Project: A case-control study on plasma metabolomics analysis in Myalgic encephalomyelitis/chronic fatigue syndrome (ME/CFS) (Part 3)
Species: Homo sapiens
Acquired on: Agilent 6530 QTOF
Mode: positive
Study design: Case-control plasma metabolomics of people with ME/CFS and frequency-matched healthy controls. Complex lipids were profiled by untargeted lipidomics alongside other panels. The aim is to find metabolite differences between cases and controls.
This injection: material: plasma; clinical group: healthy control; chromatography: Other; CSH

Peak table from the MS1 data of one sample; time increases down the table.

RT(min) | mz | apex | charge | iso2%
11.68 | 194.117 | 3.2e3 | - | -
11.68 | 778.594 | 2.7e3 | - | -
11.68 | 579.293 | 2.6e3 | - | -
11.68 | 323.195 | 2.5e3 | - | -
11.68 | 338.230 | 2.2e3 | - | -
11.68 | 295.062 | 2.2e3 | - | -
11.68 | 1028.963 | 2.2e3 | - | -
11.69 | 754.725 | 2.6e3 | - | -
11.69 | 853.806 | 2.5e3 | - | -
11.70 | 300.286 | 5.1e3 | - | -
11.70 | 303.307 | 5.0e3 | - | -
11.70 | 165.113 | 2.2e3 | - | -
11.71 | 381.282 | 4.6e3 | 1 | -
11.71 | 281.166 | 4.2e3 | - | -
11.71 | 748.036 | 3.0e3 | - | -
11.71 | 1431.351 | 2.3e3 | - | -
11.71 | 745.624 | 9.1e3 | 1 | 32
11.71 | 299.269 | 3.1e3 | - | -
11.72 | 737.693 | 5.7e3 | - | -
11.72 | 147.116 | 2.8e3 | - | -
11.72 | 465.377 | 2.6e3 | - | -
11.73 | 386.376 | 6.1e3 | 1 | -
11.73 | 161.132 | 3.9e3 | - | -
11.73 | 924.008 | 2.6e3 | - | -
11.74 | 905.526 | 5.9e3 | 1 | -
11.74 | 243.210 | 5.8e3 | - | -
11.74 | 259.240 | 5.1e3 | - | -
11.74 | 242.121 | 5.0e3 | - | -
11.74 | 903.526 | 4.9e3 | - | -
11.74 | 1494.271 | 3.8e3 | 1 | 105
11.74 | 219.208 | 3.7e3 | - | -
11.74 | 272.265 | 3.4e3 | - | -
11.74 | 664.458 | 3.3e3 | - | -
11.74 | 178.120 | 3.1e3 | - | -
11.74 | 138.123 | 3.0e3 | - | -
11.74 | 175.146 | 3.0e3 | - | -
11.74 | 383.325 | 3.0e3 | - | -
11.74 | 217.195 | 2.4e3 | - | -
11.74 | 189.163 | 2.2e3 | - | -
11.75 | 738.702 | 5.1e3 | - | -
